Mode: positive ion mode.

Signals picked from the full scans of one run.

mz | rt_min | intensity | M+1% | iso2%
339.159 | 12.92 | 1.7e1 | - | -
140.949 | 12.92 | 8.1e0 | - | -
158.963 | 12.93 | 3.6e1 | - | -
366.371 | 12.93 | 3.2e1 | - | -
241.886 | 12.93 | 1.9e1 | - | -
339.287 | 12.93 | 1.8e1 | - | -
112.973 | 12.95 | 9.5e0 | - | -
184.986 | 12.96 | 4.3e1 | - | -
140.992 | 12.96 | 3.3e1 | - | -
565.198 | 12.96 | 2.9e1 | - | -
101.505 | 12.96 | 9.4e0 | - | -
101.967 | 12.96 | 7.1e0 | - | -
531.270 | 12.96 | 3.6e1 | - | -
408.366 | 12.97 | 2.4e1 | - | -
363.311 | 12.97 | 2.0e1 | - | -
182.962 | 12.98 | 2.8e1 | - | -
117.964 | 12.98 | 1.3e1 | - | -
117.959 | 13.00 | 1.1e1 | - | -
366.367 | 13.01 | 4.0e1 | - | -
158.963 | 13.01 | 3.6e1 | - | -
545.381 | 13.01 | 1.9e1 | - | -
130.007 | 13.01 | 9.1e0 | - | -
110.018 | 13.01 | 3.2e1 | - | -
319.286 | 13.02 | 1.0e1 | - | -
137.965 | 13.03 | 1.1e1 | - | -
143.961 | 13.04 | 4.4e1 | - | -
531.411 | 13.04 | 4.1e1 | - | -
465.212 | 13.04 | 2.1e1 | - | -
100.013 | 13.04 | 1.9e1 | - | -
341.276 | 13.04 | 1.7e1 | - | -
712.480 | 13.04 | 1.0e1 | - | -
126.973 | 13.04 | 8.1e0 | - | -
896.503 | 13.04 | 7.1e0 | - | -
111.977 | 13.06 | 1.1e1 | - | -
394.354 | 13.07 | 1.2e1 | - | -
111.520 | 13.07 | 5.0e1 | - | -
421.273 | 13.07 | 1.4e1 | - | -
113.966 | 13.08 | 2.6e1 | - | -
241.889 | 13.08 | 2.3e1 | - | -
284.911 | 13.08 | 1.4e1 | - | -
113.015 | 13.09 | 2.9e1 | - | -
140.956 | 13.09 | 1.1e1 | - | -
184.984 | 13.10 | 4.9e1 | - | -
165.990 | 13.10 | 2.0e1 | - | -
156.989 | 13.10 | 1.5e1 | - | -
101.503 | 13.10 | 8.1e0 | - | -
114.018 | 13.12 | 7.1e0 | - | -
473.356 | 13.12 | 7.1e0 | - | -
366.371 | 13.12 | 5.0e1 | - | -
140.995 | 13.12 | 3.0e1 | - | -
101.072 | 13.12 | 1.8e1 | - | -
114.014 | 13.12 | 8.1e0 | - | -
531.391 | 13.13 | 3.4e1 | - | -
895.482 | 13.13 | 1.1e1 | - | -
143.962 | 13.15 | 4.6e1 | - | -
100.013 | 13.15 | 1.7e1 | - | -
546.394 | 13.15 | 9.1e0 | - | -
142.993 | 13.16 | 1.7e1 | - | -
156.982 | 13.16 | 7.9e0 | - | -
140.999 | 13.17 | 3.8e1 | - | -
113.963 | 13.17 | 2.8e1 | - | -
115.967 | 13.18 | 3.4e1 | - | -
110.018 | 13.18 | 3.0e1 | - | -
335.263 | 13.18 | 1.9e1 | - | -
354.279 | 13.18 | 1.2e1 | - | -
182.194 | 13.18 | 8.1e0 | - | -
353.267 | 13.18 | 3.9e1 | - | -
145.957 | 13.19 | 2.1e1 | - | -
429.312 | 13.19 | 1.1e1 | - | -
244.888 | 13.20 | 9.1e0 | - | -
141.982 | 13.21 | 4.0e1 | - | -
468.384 | 13.21 | 8.1e0 | - | -
128.950 | 13.22 | 1.2e1 | - | -
243.886 | 13.23 | 3.3e1 | - | -
241.885 | 13.23 | 1.9e1 | - | -
363.301 | 13.23 | 1.1e1 | - | -
101.008 | 13.23 | 9.1e0 | - | -
125.962 | 13.23 | 8.1e0 | - | -
380.332 | 13.24 | 7.8e0 | - | -
338.278 | 13.25 | 3.8e1 | - | -
313.909 | 13.25 | 1.0e1 | - | -
591.098 | 13.25 | 7.1e0 | - | -
417.241 | 13.26 | 5.6e1 | - | -
435.250 | 13.26 | 3.4e1 | - | -
263.240 | 13.28 | 2.6e1 | - | -
137.966 | 13.29 | 1.8e1 | - | -
115.963 | 13.29 | 2.6e1 | - | -
117.961 | 13.30 | 1.8e1 | - | -
125.966 | 13.30 | 1.1e1 | - | -
424.382 | 13.30 | 1.0e1 | - | -
108.966 | 13.30 | 8.1e0 | - | -
125.974 | 13.31 | 9.1e0 | - | -
101.068 | 13.32 | 1.9e1 | - | -
158.002 | 13.32 | 1.2e1 | - | -
140.995 | 13.33 | 3.0e1 | - | -
241.887 | 13.35 | 2.0e1 | - | -
243.885 | 13.37 | 3.3e1 | - | -
186.982 | 13.37 | 2.9e1 | - | -
482.394 | 13.37 | 1.6e1 | - | -
156.992 | 13.37 | 1.2e1 | - | -
112.960 | 13.37 | 1.0e1 | - | -
128.953 | 13.38 | 1.3e1 | - | -
158.965 | 13.39 | 2.8e1 | - | -
113.966 | 13.39 | 2.5e1 | - | -
245.882 | 13.39 | 2.2e1 | - | -
145.958 | 13.39 | 2.1e1 | - | -
114.014 | 13.39 | 1.3e1 | - | -
184.987 | 13.40 | 5.7e1 | - | -
165.989 | 13.40 | 2.0e1 | - | -
366.372 | 13.40 | 2.4e1 | - | -
435.258 | 13.40 | 1.6e1 | - | -
101.071 | 13.41 | 1.5e1 | - | -
113.962 | 13.42 | 2.8e1 | - | -
137.965 | 13.42 | 1.5e1 | - | -
408.347 | 13.42 | 1.3e1 | - | -
111.520 | 13.43 | 5.5e1 | - | -
143.960 | 13.43 | 5.3e1 | - | -
156.997 | 13.43 | 1.3e1 | - | -
153.960 | 13.43 | 1.0e1 | - | -
295.892 | 13.43 | 8.1e0 | - | -
102.092 | 13.43 | 7.1e0 | - | -
491.175 | 13.44 | 1.7e1 | - | -
158.960 | 13.45 | 3.4e1 | - | -
145.954 | 13.45 | 1.7e1 | - | -
100.960 | 13.45 | 1.3e1 | - | -
488.359 | 13.45 | 7.1e0 | - | -
117.963 | 13.45 | 1.1e1 | - | -
101.504 | 13.47 | 7.1e0 | - | -
243.881 | 13.51 | 3.7e1 | - | -
125.968 | 13.51 | 1.3e1 | - | -
101.508 | 13.51 | 1.0e1 | - | -
124.964 | 13.51 | 7.1e0 | - | -
101.011 | 13.52 | 1.3e1 | - | -
141.981 | 13.53 | 3.8e1 | - | -
158.009 | 13.53 | 1.1e1 | - | -
443.336 | 13.54 | 2.0e1 | - | -
509.276 | 13.54 | 1.8e1 | - | -
156.987 | 13.54 | 1.3e1 | - | -
182.965 | 13.55 | 3.7e1 | - | -
115.963 | 13.55 | 3.0e1 | - | -
137.966 | 13.55 | 1.1e1 | - | -
473.262 | 13.56 | 2.6e1 | - | -
128.952 | 13.56 | 9.1e0 | - | -
537.191 | 13.56 | 3.2e1 | - | -
536.181 | 13.56 | 2.5e1 | - | -
337.274 | 13.57 | 4.0e1 | - | -
578.184 | 13.57 | 2.0e1 | - | -
291.108 | 13.57 | 1.8e1 | - | -
284.904 | 13.57 | 1.1e1 | - | -
291.611 | 13.58 | 2.2e1 | - | -
101.508 | 13.59 | 1.0e1 | - | -
466.422 | 13.59 | 8.1e0 | - | -
303.976 | 13.60 | 1.4e1 | - | -
290.607 | 13.61 | 5.9e1 | - | -
1021.440 | 13.61 | 5.2e1 | - | -
537.179 | 13.61 | 4.7e1 | - | -
711.205 | 13.61 | 3.4e1 | - | -
1019.451 | 13.61 | 2.4e1 | - | -
639.113 | 13.61 | 2.3e1 | - | -
543.186 | 13.61 | 2.3e1 | - | -
300.975 | 13.61 | 2.0e1 | - | -
137.962 | 13.61 | 9.1e0 | - | -
435.264 | 13.61 | 7.1e0 | - | -
313.260 | 13.62 | 4.3e1 | - | -
271.098 | 13.62 | 4.3e1 | - | -
1022.467 | 13.62 | 2.7e1 | - | -
639.128 | 13.62 | 2.7e1 | - | -
987.516 | 13.62 | 2.3e1 | - | -
487.324 | 13.62 | 1.9e1 | - | -
582.199 | 13.62 | 1.5e1 | - | -
138.970 | 13.62 | 1.3e1 | - | -
1121.375 | 13.62 | 1.0e1 | - | -
394.350 | 13.62 | 7.1e0 | - | -
542.180 | 13.62 | 2.3e1 | - | -
101.074 | 13.62 | 2.0e1 | - | -
511.227 | 13.63 | 4.3e1 | 49 | -
304.976 | 13.63 | 3.9e1 | - | -
536.180 | 13.63 | 3.5e1 | - | -
580.200 | 13.63 | 2.4e1 | - | -
117.962 | 13.63 | 1.2e1 | - | -
271.093 | 13.64 | 3.6e1 | 45 | -
101.007 | 13.64 | 1.2e1 | - | -
1024.425 | 13.64 | 9.1e0 | - | -
539.671 | 13.66 | 1.1e1 | - | -
182.186 | 13.66 | 9.1e0 | - | -
223.990 | 13.67 | 2.7e1 | - | -
100.011 | 13.67 | 2.3e1 | - | -
641.119 | 13.67 | 2.2e1 | - | -
467.248 | 13.67 | 1.2e1 | - | -
115.967 | 13.67 | 3.0e1 | - | -
145.955 | 13.68 | 2.6e1 | - | -
137.973 | 13.68 | 1.0e1 | - | -
466.269 | 13.69 | 3.8e1 | - | -
243.887 | 13.69 | 3.3e1 | - | -
165.989 | 13.69 | 1.9e1 | - | -
241.891 | 13.70 | 1.9e1 | - | -
158.005 | 13.70 | 7.1e0 | - | -
284.908 | 13.71 | 1.3e1 | - | -
101.504 | 13.71 | 9.1e0 | - | -
186.980 | 13.72 | 3.6e1 | - | -
182.964 | 13.72 | 3.4e1 | - | -
658.505 | 13.72 | 1.0e1 | - | -
834.613 | 13.73 | 2.0e1 | - | -
445.310 | 13.74 | 7.1e0 | - | -
140.958 | 13.75 | 7.6e0 | - | -
541.194 | 13.76 | 1.8e1 | - | -
188.980 | 13.76 | 8.1e0 | - | -
101.012 | 13.77 | 9.9e0 | - | -
423.341 | 13.77 | 9.1e0 | - | -
245.883 | 13.78 | 1.8e1 | - | -
144.980 | 13.78 | 1.2e1 | - | -
839.558 | 13.78 | 1.1e1 | - | -
256.910 | 13.78 | 1.3e1 | - | -
137.967 | 13.78 | 1.3e1 | - | -
336.324 | 13.79 | 2.6e1 | - | -
417.241 | 13.81 | 2.0e1 | - | -
142.995 | 13.81 | 1.4e1 | - | -
524.367 | 13.82 | 5.0e1 | - | -
835.590 | 13.82 | 8.1e0 | - | -
525.379 | 13.83 | 1.5e1 | - | -
526.408 | 13.83 | 1.4e1 | - | -
751.499 | 13.83 | 9.1e0 | - | -
145.958 | 13.84 | 2.2e1 | - | -
633.413 | 13.84 | 9.1e0 | - | -
313.901 | 13.84 | 9.1e0 | - | -
468.381 | 13.84 | 2.4e1 | - | -
113.967 | 13.84 | 1.9e1 | - | -
246.876 | 13.85 | 7.1e0 | - | -
424.358 | 13.86 | 1.4e1 | - | -
114.014 | 13.86 | 9.1e0 | - | -
102.508 | 13.86 | 8.1e0 | - | -
142.992 | 13.87 | 2.7e1 | - | -
429.314 | 13.87 | 1.6e1 | - | -
286.907 | 13.87 | 1.1e1 | - | -
182.188 | 13.88 | 1.1e1 | - | -
243.883 | 13.89 | 5.0e1 | - | -
284.917 | 13.89 | 2.2e1 | - | -
408.364 | 13.89 | 2.0e1 | - | -
364.340 | 13.89 | 1.5e1 | - | -
101.008 | 13.90 | 1.0e1 | - | -
115.965 | 13.91 | 3.3e1 | - | -
223.991 | 13.91 | 2.7e1 | - | -
142.988 | 13.91 | 1.9e1 | - | -
702.529 | 13.91 | 1.4e1 | - | -
418.236 | 13.91 | 8.1e0 | - | -
186.980 | 13.92 | 3.0e1 | - | -
284.912 | 13.93 | 2.4e1 | - | -
138.977 | 13.93 | 1.3e1 | - | -
128.954 | 13.93 | 9.1e0 | - | -
110.017 | 13.94 | 2.2e1 | - | -
658.505 | 13.94 | 1.0e1 | - | -
491.149 | 13.94 | 7.8e0 | - | -
141.960 | 13.94 | 2.5e1 | - | -
165.991 | 13.94 | 2.1e1 | - | -
286.912 | 13.94 | 9.1e0 | - | -
167.987 | 13.94 | 8.1e0 | - | -
112.515 | 13.95 | 3.4e1 | - | -
185.985 | 13.96 | 8.1e0 | - | -
138.973 | 13.97 | 8.1e0 | - | -
883.587 | 13.98 | 1.0e1 | - | -
158.962 | 13.99 | 1.7e1 | - | -
101.504 | 13.99 | 1.2e1 | - | -
146.979 | 13.99 | 7.3e0 | - | -
457.227 | 14.00 | 1.2e1 | - | -
258.895 | 14.00 | 1.0e1 | - | -
117.965 | 14.00 | 9.1e0 | - | -
182.966 | 14.00 | 3.3e1 | - | -
117.956 | 14.00 | 1.4e1 | - | -
243.886 | 14.01 | 4.5e1 | - | -
100.010 | 14.01 | 1.3e1 | - | -
141.986 | 14.03 | 3.2e1 | - | -
245.875 | 14.03 | 2.3e1 | - | -
599.403 | 14.03 | 1.9e1 | - | -
570.446 | 14.04 | 1.4e1 | - | -
408.357 | 14.04 | 1.2e1 | - | -
163.985 | 14.04 | 7.1e0 | - | -
113.963 | 14.05 | 2.2e1 | - | -
818.619 | 14.05 | 1.3e1 | - | -
145.955 | 14.05 | 3.1e1 | - | -
101.067 | 14.05 | 1.6e1 | - | -
161.973 | 14.05 | 7.1e0 | - | -
482.417 | 14.06 | 1.4e1 | - | -
795.515 | 14.06 | 1.3e1 | - | -
140.999 | 14.07 | 4.0e1 | - | -
795.556 | 14.07 | 1.0e1 | - | -
457.206 | 14.07 | 7.1e0 | - | -
115.967 | 14.08 | 2.8e1 | - | -
165.988 | 14.08 | 2.0e1 | - | -
178.999 | 14.08 | 9.1e0 | - | -
604.565 | 14.08 | 8.1e0 | - | -
480.446 | 14.08 | 8.1e0 | - | -
101.507 | 14.09 | 1.7e1 | - | -
100.011 | 14.10 | 2.2e1 | - | -
186.978 | 14.11 | 3.7e1 | - | -
443.326 | 14.11 | 1.5e1 | - | -
337.273 | 14.11 | 4.6e1 | - | -
245.228 | 14.11 | 1.4e1 | - | -
501.376 | 14.11 | 7.1e0 | - | -
576.536 | 14.12 | 1.1e1 | - | -
223.988 | 14.13 | 2.3e1 | - | -
482.397 | 14.13 | 1.4e1 | - | -
101.070 | 14.14 | 2.1e1 | - | -
137.963 | 14.14 | 1.0e1 | - | -
313.899 | 14.14 | 8.1e0 | - | -
538.522 | 14.15 | 8.1e0 | - | -
115.964 | 14.16 | 2.9e1 | - | -
408.377 | 14.16 | 1.2e1 | - | -
337.148 | 14.17 | 2.2e1 | - | -
311.260 | 14.17 | 1.5e1 | - | -
244.886 | 14.17 | 1.2e1 | - | -
578.547 | 14.18 | 8.1e0 | - | -
284.914 | 14.19 | 2.5e1 | - | -
144.981 | 14.19 | 1.9e1 | - | -
496.424 | 14.19 | 7.1e0 | - | -
636.617 | 14.20 | 7.1e0 | - | -
156.994 | 14.21 | 1.4e1 | - | -
664.445 | 14.21 | 7.1e0 | - | -
117.955 | 14.22 | 1.1e1 | - | -
142.991 | 14.22 | 2.7e1 | - | -
117.961 | 14.22 | 1.2e1 | - | -
443.334 | 14.22 | 8.9e0 | - | -
186.982 | 14.23 | 2.8e1 | - | -
711.462 | 14.24 | 4.3e1 | - | -
734.432 | 14.24 | 1.6e1 | - | -
113.966 | 14.24 | 1.3e1 | - | -
562.515 | 14.24 | 8.3e0 | - | -
532.408 | 14.25 | 4.9e1 | - | -
733.445 | 14.25 | 4.2e1 | - | -
111.978 | 14.25 | 1.0e1 | - | -
313.899 | 14.26 | 1.3e1 | - | -
592.573 | 14.26 | 1.2e1 | - | -
598.471 | 14.26 | 1.1e1 | - | -
384.188 | 14.27 | 2.6e1 | 61 | -
467.419 | 14.27 | 7.1e0 | - | -
158.966 | 14.27 | 1.8e1 | - | -
566.562 | 14.27 | 1.1e1 | - | -
141.981 | 14.28 | 3.9e1 | - | -
480.439 | 14.28 | 7.1e0 | - | -
570.461 | 14.29 | 2.1e1 | - | -
380.337 | 14.30 | 1.3e1 | - | -
114.016 | 14.30 | 1.3e1 | - | -
101.073 | 14.31 | 2.6e1 | - | -
144.979 | 14.31 | 1.4e1 | - | -
241.883 | 14.32 | 2.3e1 | - | -
165.988 | 14.32 | 1.9e1 | - | -
650.653 | 14.32 | 8.4e0 | - | -
110.017 | 14.33 | 2.0e1 | - | -
113.968 | 14.33 | 1.4e1 | - | -
728.499 | 14.33 | 1.1e1 | - | -
137.964 | 14.33 | 1.1e1 | - | -
834.613 | 14.33 | 9.1e0 | - | -
615.387 | 14.34 | 3.6e1 | - | -
504.438 | 14.34 | 1.1e1 | - | -
492.453 | 14.34 | 9.1e0 | - | -
101.008 | 14.35 | 1.3e1 | - | -
158.961 | 14.36 | 1.6e1 | - | -
618.599 | 14.36 | 1.3e1 | - | -
562.532 | 14.36 | 7.1e0 | - | -
243.884 | 14.37 | 5.8e1 | 23 | -
140.996 | 14.37 | 4.8e1 | - | -
634.621 | 14.38 | 1.2e1 | - | -
552.551 | 14.38 | 8.1e0 | - | -
101.070 | 14.38 | 2.0e1 | - | -
487.362 | 14.38 | 1.4e1 | - | -
450.316 | 14.39 | 1.2e1 | - | -
115.966 | 14.40 | 3.1e1 | - | -
580.596 | 14.40 | 9.1e0 | - | -
602.545 | 14.40 | 8.1e0 | - | -
605.585 | 14.40 | 8.1e0 | - | -
313.269 | 14.41 | 9.9e0 | - | -
165.991 | 14.42 | 2.2e1 | - | -
422.383 | 14.42 | 1.6e1 | - | -
568.573 | 14.42 | 8.1e0 | - | -
223.990 | 14.43 | 2.2e1 | - | -
102.130 | 14.43 | 1.0e1 | - | -
594.571 | 14.43 | 9.1e0 | - | -
751.522 | 14.43 | 7.1e0 | - | -
615.222 | 14.43 | 7.1e0 | - | -
141.986 | 14.44 | 4.3e1 | - | -
186.978 | 14.44 | 3.6e1 | - | -
613.212 | 14.44 | 1.8e1 | 22 | -
156.989 | 14.44 | 1.3e1 | - | -
146.978 | 14.44 | 1.2e1 | - | -
512.508 | 14.44 | 1.1e1 | - | -
149.020 | 14.44 | 8.8e0 | - | -
618.584 | 14.44 | 8.1e0 | - | -
355.277 | 14.46 | 1.5e1 | - | -
480.444 | 14.46 | 1.1e1 | - | -
602.557 | 14.46 | 9.1e0 | - | -
579.277 | 14.47 | 7.9e0 | - | -
143.961 | 14.48 | 5.7e1 | - | -
112.517 | 14.48 | 3.3e1 | - | -
245.880 | 14.49 | 3.2e1 | - | -
182.192 | 14.49 | 1.3e1 | - | -
167.985 | 14.49 | 8.1e0 | - | -
271.085 | 14.49 | 7.8e0 | - | -
115.968 | 14.50 | 1.9e1 | - | -
678.659 | 14.50 | 9.1e0 | - | -
101.008 | 14.51 | 1.2e1 | - | -
145.959 | 14.52 | 2.8e1 | - | -
